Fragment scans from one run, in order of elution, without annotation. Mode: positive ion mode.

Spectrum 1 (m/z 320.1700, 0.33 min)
large, > 25 %: 116.914 125.058 192.872 202.906 251.116. medium, 5–25 %: 111.041 114.876 130.913 135.091 153.878 172.873 229.048 229.096. small, ≤ 5 %: 111.077 293.224.

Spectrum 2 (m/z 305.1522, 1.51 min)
large, > 25 %: 100.074 104.955 113.970 115.102 116.077 128.981 144.013 145.015 158.079 168.955 169.020 188.915 189.018 196.032 198.929 201.054 202.903. medium, 5–25 %: 125.988 126.096 139.087 140.953 144.918 147.026 152.019 155.013 182.860 189.059 226.091.

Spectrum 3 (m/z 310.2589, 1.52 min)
large, > 25 %: 102.052 102.993 107.081 112.112 122.059 129.951 139.086 140.081 141.090 202.907 208.920. medium, 5–25 %: 102.092 110.056 110.096 110.117 112.893 113.087 114.030 115.088 121.093 122.101 124.876 125.870 144.934 180.929 202.957 215.073 304.887.

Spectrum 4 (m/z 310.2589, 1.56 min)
large, > 25 %: 110.097 122.060 139.085 158.985 179.009 197.908. medium, 5–25 %: 100.075 100.110 103.089 112.111 113.118 123.087 125.882 129.106 132.900 136.074 136.098 140.077 144.915 146.858 178.049 181.788 192.903 214.836 219.901 252.129 295.804 298.755.

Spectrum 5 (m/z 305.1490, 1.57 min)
large, > 25 %: 101.959 115.983 117.990 128.073 128.997 129.102 131.008 134.911 145.030 146.009 150.086 152.004 155.016 156.014 157.020 170.025 182.036 187.050 189.053 198.927 206.815 218.009. medium, 5–25 %: 113.979 128.002 129.991 134.006 143.011 194.882.

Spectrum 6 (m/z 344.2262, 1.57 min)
large, > 25 %: 102.057 108.046 110.072 129.108 134.921 135.052 136.074 138.963 156.889 159.043 168.079 169.859 170.870 194.055 232.847 240.164. medium, 5–25 %: 108.097 124.924 129.170 136.871 156.933 166.898 175.074 198.887 216.835 232.261 273.141 283.794.

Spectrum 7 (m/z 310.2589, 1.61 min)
large, > 25 %: 104.958 112.074 112.895 120.871 131.960 139.087 146.021 162.894 220.905. medium, 5–25 %: 103.058 108.089 110.069 112.109 113.113 113.981 120.966 122.072 129.101 129.137 140.093 140.915 157.193 157.894 166.878 200.824 207.014 219.075 246.871.

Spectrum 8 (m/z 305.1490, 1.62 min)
large, > 25 %: 100.965 101.979 113.981 125.983 126.978 128.001 128.996 131.006 133.003 133.922 143.010 143.113 144.017 145.009 151.996 154.015 156.880 157.023 171.855 176.896 183.039 211.122. medium, 5–25 %: 115.087 115.976 134.911 181.023 184.041 212.064.

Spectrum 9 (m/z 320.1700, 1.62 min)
large, > 25 %: 101.049 101.981 114.038 114.946 118.972 120.036 125.058 130.881 136.092 140.914 142.950 157.024 182.902 198.919 256.826. medium, 5–25 %: 100.047 110.067 113.877 126.084 129.101 135.888 136.135 140.033 145.022 157.082 157.182 197.023 244.135.

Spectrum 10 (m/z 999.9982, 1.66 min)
large, > 25 %: 709.336. medium, 5–25 %: 270.987 290.143 357.172 553.309 560.731 646.141 709.663 761.239 968.534 979.820. small, ≤ 5 %: 143.011 462.188 541.065 709.514 731.889.

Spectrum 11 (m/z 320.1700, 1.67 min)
large, > 25 %: 100.951 112.080 112.966 118.087 129.097 167.122 191.085. medium, 5–25 %: 114.055 115.078 115.962 116.989 128.890 131.073 159.928 162.137 164.825 164.899 166.029 184.896 198.831 198.984 220.921 231.857 237.133 274.013 313.684. small, ≤ 5 %: 129.130 306.044.

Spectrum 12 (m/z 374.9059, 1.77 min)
large, > 25 %: 212.852 214.850. medium, 5–25 %: 129.104 130.097 130.114 136.939 180.874 196.091 212.142 214.936 240.273 256.889 275.835 320.329 335.053. small, ≤ 5 %: 139.037 166.063 170.986 176.983 230.945 231.019 243.268 289.024.

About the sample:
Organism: Homo sapiens
MS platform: 6530 QTOF
Time: 1 h
Project: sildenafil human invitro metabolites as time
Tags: sildenafil, metabolism
